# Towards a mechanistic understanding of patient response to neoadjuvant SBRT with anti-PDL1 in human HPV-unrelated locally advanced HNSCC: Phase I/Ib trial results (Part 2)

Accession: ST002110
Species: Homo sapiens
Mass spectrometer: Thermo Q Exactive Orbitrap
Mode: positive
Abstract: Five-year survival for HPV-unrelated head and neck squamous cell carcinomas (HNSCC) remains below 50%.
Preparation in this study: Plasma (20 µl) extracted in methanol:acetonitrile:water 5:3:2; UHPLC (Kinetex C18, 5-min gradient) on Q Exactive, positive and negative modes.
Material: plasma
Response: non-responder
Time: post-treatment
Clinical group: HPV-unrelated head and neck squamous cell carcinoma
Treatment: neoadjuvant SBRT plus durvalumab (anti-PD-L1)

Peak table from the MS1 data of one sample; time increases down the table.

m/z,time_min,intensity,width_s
230.982,0.04,3.3e4,4
99.092,0.04,3.0e4,2
276.896,0.06,3.2e4,5
99.969,0.07,3.5e4,11
129.066,0.07,3.4e4,7
137.923,0.07,3.4e4,5
96.961,0.07,3.3e4,17
140.082,0.07,3.4e4,9
236.938,0.08,3.7e4,29
356.010,0.08,3.5e4,2
289.980,0.08,3.4e4,7
127.087,0.08,3.3e4,13
124.039,0.08,3.3e4,7
172.152,0.08,3.2e4,4
288.866,0.09,2.6e4,4
73.065,0.10,3.0e4,4
87.004,0.10,3.0e4,5
153.127,0.10,2.7e4,4
91.507,0.11,3.3e4,2
112.520,0.11,1.6e5,9
159.006,0.11,3.1e4,4
151.937,0.11,3.0e4,2
119.975,0.12,3.0e4,3
299.893,0.12,3.0e4,4
123.080,0.12,2.8e4,2
115.039,0.13,2.5e4,4
144.043,0.13,3.3e4,11
79.997,0.14,2.7e4,7
137.079,0.14,3.2e4,10
159.102,0.14,2.9e4,2
155.993,0.15,8.3e4,7
174.112,0.15,3.1e4,10
278.936,0.15,3.0e4,4
230.982,0.15,2.9e4,6
238.004,0.15,2.7e4,3
110.009,0.15,2.6e4,3
97.040,0.16,3.6e4,10
308.887,0.16,3.4e4,7
144.988,0.16,3.3e4,18
316.927,0.16,3.0e4,6
215.128,0.16,2.7e4,3
102.066,0.16,3.1e4,8
153.949,0.17,3.5e4,21
172.152,0.17,3.5e4,14
184.018,0.17,3.5e4,7
99.014,0.19,6.6e4,4
192.967,0.19,4.8e4,7
315.929,0.19,3.4e4,27
320.887,0.19,3.2e4,4
314.854,0.19,3.2e4,6
371.019,0.19,3.1e4,1
166.943,0.19,3.1e4,4
159.006,0.19,3.0e4,5
356.009,0.19,2.9e4,4
151.937,0.19,2.8e4,3
195.138,0.20,3.2e4,2
142.961,0.20,3.2e4,7
153.033,0.20,3.2e4,6
321.905,0.20,3.2e4,8
129.066,0.20,2.8e4,9
115.095,0.20,2.8e4,3
133.097,0.20,2.4e4,3
118.527,0.21,3.8e4,5
72.937,0.21,3.1e4,5
166.999,0.21,3.1e4,9
165.962,0.21,2.9e4,5
126.091,0.21,2.8e4,8
204.967,0.22,3.1e4,2
171.138,0.22,3.0e4,2
132.035,0.22,1.0e5,7
128.071,0.22,3.9e4,27
143.107,0.22,3.8e4,10
146.081,0.22,3.3e4,2
112.076,0.22,3.1e4,5
213.185,0.22,2.8e4,7
142.997,0.23,3.9e4,7
132.066,0.23,3.9e4,14
162.981,0.23,3.3e4,4
215.127,0.23,3.0e4,6
86.084,0.23,3.0e4,3
107.019,0.23,2.8e4,5
184.018,0.23,2.8e4,2
99.014,0.24,7.5e4,4
91.507,0.24,3.4e4,10
183.029,0.24,3.1e4,26
140.082,0.25,3.4e4,6
237.020,0.25,3.3e4,3
247.943,0.25,3.3e4,4
307.914,0.25,2.8e4,3
166.943,0.25,2.6e4,2
69.994,0.25,3.6e4,17
183.138,0.25,2.4e4,2
124.039,0.26,3.3e4,6
112.520,0.28,1.8e5,8
195.962,0.28,4.8e4,14
153.938,0.28,3.7e4,5
171.138,0.28,3.3e4,18
193.999,0.28,3.2e4,26
102.066,0.28,3.2e4,4
173.117,0.28,3.1e4,4
251.938,0.28,3.0e4,3
289.980,0.28,2.8e4,6
99.014,0.28,8.2e4,4
96.515,0.29,4.5e4,31
199.180,0.29,3.4e4,22
191.956,0.29,2.8e4,5
123.080,0.29,2.3e4,3
109.022,0.29,8.1e4,10
320.887,0.29,3.8e4,12
151.937,0.29,3.4e4,4
138.055,0.29,3.3e4,3
118.028,0.29,3.2e4,11
225.075,0.29,2.8e4,4
137.923,0.29,2.4e4,5
133.530,0.30,4.2e4,18
307.914,0.30,3.1e4,10
151.075,0.30,2.8e4,5
87.004,0.30,2.5e4,3
295.896,0.31,3.5e4,4
162.980,0.31,3.0e4,3
184.026,0.32,3.3e4,4
322.887,0.32,3.2e4,10
169.997,0.32,3.1e4,19
185.154,0.32,3.0e4,7
288.866,0.32,2.9e4,5
72.937,0.32,2.7e4,9
142.962,0.32,2.4e4,3
155.994,0.32,6.3e4,13
155.070,0.32,4.2e4,27
170.961,0.32,3.4e4,15
237.020,0.32,3.2e4,3
99.969,0.33,2.6e4,3
110.009,0.33,2.6e4,3
155.003,0.34,3.5e4,3
208.039,0.34,3.5e4,3
211.169,0.34,3.1e4,4
276.896,0.34,2.9e4,6
304.921,0.35,4.0e4,9
166.943,0.35,3.7e4,4
223.096,0.35,3.5e4,21
168.123,0.35,3.3e4,6
94.065,0.35,3.2e4,5
371.019,0.35,2.8e4,3
126.055,0.35,2.4e4,3
316.927,0.35,3.8e4,10
174.112,0.35,3.1e4,4
132.048,0.35,3.0e4,14
132.035,0.36,6.4e4,1
135.927,0.36,3.9e4,7
97.040,0.36,3.4e4,9
127.087,0.36,3.3e4,5
181.993,0.36,2.9e4,4
126.091,0.36,2.8e4,2
137.079,0.36,2.7e4,3
227.200,0.36,3.5e4,16
189.980,0.36,3.1e4,22
192.967,0.36,3.1e4,9
146.081,0.38,3.5e4,11
180.978,0.38,3.5e4,7
160.097,0.38,3.2e4,9
91.507,0.38,3.0e4,5
213.185,0.38,2.8e4,6
295.896,0.38,3.1e4,1
243.070,0.40,3.3e4,13
308.887,0.40,3.2e4,4
99.969,0.40,2.5e4,4
166.004,0.40,2.4e4,4
308.898,0.41,3.8e4,16
112.075,0.41,3.0e4,13
99.014,0.41,6.3e4,4
140.082,0.41,3.1e4,11
356.010,0.41,2.9e4,2
119.975,0.41,2.3e4,4
179.093,0.42,4.0e4,13
87.004,0.42,3.3e4,5
144.988,0.42,3.0e4,2
209.153,0.42,2.7e4,5
125.529,0.42,3.5e4,5
132.066,0.42,3.3e4,14
151.937,0.42,3.2e4,6
79.997,0.42,3.2e4,15
133.097,0.42,3.2e4,8
159.006,0.42,3.1e4,6
208.039,0.42,2.9e4,3
91.050,0.42,2.7e4,3
107.019,0.43,3.2e4,12
97.065,0.43,2.8e4,7
162.981,0.43,2.5e4,2
115.095,0.43,2.4e4,4
88.004,0.44,4.2e4,11
181.993,0.44,3.5e4,9
237.020,0.44,3.4e4,2
238.004,0.44,2.9e4,7
151.075,0.44,2.8e4,2
144.043,0.44,2.8e4,7
173.117,0.44,2.7e4,8
112.519,0.44,1.3e5,3
195.962,0.44,3.5e4,8
235.169,0.44,3.4e4,16
166.943,0.44,3.4e4,4
155.933,0.44,3.2e4,9
94.065,0.44,2.8e4,7
110.060,0.44,2.5e4,4
321.905,0.45,3.5e4,14
155.003,0.45,3.4e4,10
96.961,0.45,3.2e4,4
304.921,0.45,3.1e4,9
101.012,0.45,7.7e4,13
99.014,0.45,7.7e4,2
221.994,0.45,4.2e4,2
117.965,0.45,3.9e4,10
142.962,0.45,3.4e4,3
98.984,0.45,3.0e4,16
124.039,0.46,2.9e4,12
204.967,0.46,2.9e4,6
73.065,0.46,3.3e4,14
174.112,0.46,3.2e4,7
356.009,0.46,2.5e4,3
176.958,0.47,3.4e4,5
98.096,0.47,3.3e4,8
137.096,0.47,2.8e4,6
86.084,0.47,2.6e4,3
125.060,0.48,3.2e4,7
247.943,0.48,3.1e4,7
168.123,0.48,2.8e4,5
102.066,0.48,2.9e4,5
181.122,0.49,3.2e4,5
99.014,0.49,8.4e4,5
119.975,0.50,2.4e4,3
112.520,0.51,1.6e5,10
213.185,0.51,3.2e4,7
210.009,0.51,3.0e4,2
230.982,0.51,2.9e4,4
208.039,0.51,2.6e4,3
132.035,0.52,8.4e4,4
153.938,0.52,4.6e4,3
241.216,0.52,3.6e4,18
159.084,0.52,3.4e4,6
135.927,0.52,3.2e4,3
123.117,0.52,2.9e4,6
165.963,0.52,2.6e4,4
177.956,0.52,3.9e4,10
225.079,0.52,3.5e4,26
195.962,0.52,3.5e4,2
69.994,0.52,3.5e4,6
155.993,0.54,7.0e4,6
127.039,0.54,3.6e4,22
185.154,0.54,3.2e4,10
199.180,0.54,3.2e4,3
290.978,0.54,2.9e4,3
205.045,0.54,3.3e4,7
125.529,0.55,3.3e4,6
138.055,0.55,2.9e4,10
320.887,0.55,4.5e4,3
97.969,0.55,4.2e4,4
138.480,0.55,4.0e4,17
158.081,0.55,3.6e4,12
184.026,0.55,3.5e4,10
143.107,0.55,3.4e4,10
169.960,0.56,2.8e5,1
171.959,0.56,2.1e5,1
121.958,0.56,1.7e5,1
110.522,0.56,1.3e5,10
99.014,0.56,1.2e5,1
109.022,0.56,1.2e5,2
89.507,0.57,3.5e5,3
279.910,0.57,3.2e5,1
162.984,0.57,1.2e5,1
74.032,0.57,2.7e5,1
312.942,0.57,2.1e5,1
305.912,0.57,1.6e5,3
251.898,0.57,1.0e5,3
276.954,0.57,1.0e5,2
182.033,0.58,4.0e5,3
292.925,0.58,3.8e5,3
103.050,0.58,3.7e5,3
314.943,0.58,3.6e5,3
154.036,0.58,3.6e5,3
499.882,0.58,3.5e5,3
142.052,0.58,3.5e5,3
394.973,0.58,3.4e5,2
129.023,0.58,2.9e5,3
272.961,0.58,2.9e5,2
159.017,0.58,2.9e5,3
283.993,0.58,2.9e5,3
298.966,0.58,2.8e5,3
325.951,0.58,2.7e5,2
483.904,0.58,2.7e5,2
359.895,0.58,2.4e5,2
279.924,0.58,2.4e5,3
186.019,0.58,2.3e5,3
260.924,0.58,2.0e5,3
184.003,0.58,2.0e5,3
170.041,0.58,2.0e5,2
375.873,0.58,2.0e5,3
389.894,0.58,1.9e5,3
275.912,0.58,1.8e5,3
197.041,0.58,1.8e5,2
291.927,0.58,1.8e5,2
216.018,0.58,1.8e5,3
274.958,0.58,1.6e5,2
325.019,0.58,1.5e5,2
288.938,0.58,1.5e5,3
130.023,0.58,1.5e5,2
247.912,0.58,1.4e5,2
286.026,0.58,1.4e5,1
301.961,0.58,1.4e5,2
444.875,0.58,1.3e5,2
387.897,0.58,1.3e5,2
148.027,0.58,1.3e5,2
302.935,0.58,1.3e5,3
316.938,0.58,1.2e5,2
297.955,0.58,1.2e5,1
115.028,0.58,1.2e5,3
198.011,0.58,1.1e5,2
286.958,0.58,1.0e5,1
377.869,0.58,9.9e4,2
133.968,0.58,9.3e4,2
300.963,0.59,3.1e5,3
156.984,0.59,3.0e5,3
254.986,0.59,2.8e5,1
247.948,0.59,2.8e5,2
229.937,0.59,2.8e5,2
218.984,0.59,2.7e5,2
371.957,0.59,2.5e5,2
263.925,0.59,2.2e5,3
355.944,0.59,2.2e5,2
258.937,0.59,1.9e5,2
184.030,0.59,1.9e5,2
439.931,0.59,1.8e5,2
388.895,0.59,1.7e5,2
249.945,0.59,1.6e5,2
309.974,0.59,1.6e5,1
231.971,0.59,1.5e5,2
312.920,0.59,1.5e5,2
302.003,0.59,1.5e5,2
387.934,0.59,1.5e5,2
256.984,0.59,1.4e5,2
244.946,0.59,1.3e5,2
263.946,0.59,1.3e5,2
403.874,0.59,1.3e5,2
261.970,0.59,1.3e5,2
260.977,0.59,1.1e5,1
211.039,0.59,9.4e4,3
276.947,0.59,2.2e5,2
224.989,0.59,2.0e5,2
117.990,0.59,1.5e5,2
251.929,0.59,1.3e5,3
92.541,0.59,1.2e5,2
200.937,0.59,1.1e5,2
442.878,0.60,3.8e5,2
170.066,0.60,3.4e5,3
147.516,0.60,3.3e5,3
105.003,0.60,3.1e5,3
142.035,0.60,2.4e5,3
171.043,0.60,2.4e5,2
354.948,0.60,2.2e5,2
330.931,0.60,2.1e5,2
86.993,0.60,1.8e5,2
136.008,0.60,1.5e5,2
235.952,0.60,1.4e5,2
120.032,0.60,1.3e5,2
284.925,0.60,1.2e5,2
174.991,0.60,1.0e5,2
84.038,0.60,3.7e5,3
186.044,0.60,3.3e5,3
231.065,0.60,3.3e5,2
515.859,0.60,3.1e5,3
588.813,0.60,2.5e5,2
299.970,0.60,2.5e5,3
138.511,0.60,2.3e5,3
572.836,0.60,2.0e5,3
72.028,0.60,2.0e5,3
243.959,0.60,1.9e5,2
116.986,0.60,1.9e5,2
101.053,0.60,1.8e5,3
203.059,0.60,1.8e5,3
186.007,0.60,1.7e5,3
269.959,0.60,1.7e5,3
124.544,0.60,1.5e5,4
177.007,0.60,1.1e5,3
155.013,0.60,9.9e4,3
222.899,0.60,9.2e4,3
284.937,0.61,4.0e5,2
213.018,0.61,3.9e5,2
168.010,0.61,3.8e5,3
93.015,0.61,3.5e5,2
101.528,0.61,2.8e5,4
91.528,0.61,2.5e5,2
158.012,0.61,2.4e5,3
80.988,0.61,2.2e5,3
134.992,0.61,2.1e5,2
126.983,0.61,1.9e5,1
93.024,0.61,1.4e5,3
258.076,0.61,1.4e5,1
89.545,0.61,1.4e5,3
377.913,0.61,1.3e5,3
163.028,0.61,1.0e5,3
81.014,0.61,3.9e5,3
111.549,0.61,3.8e5,2
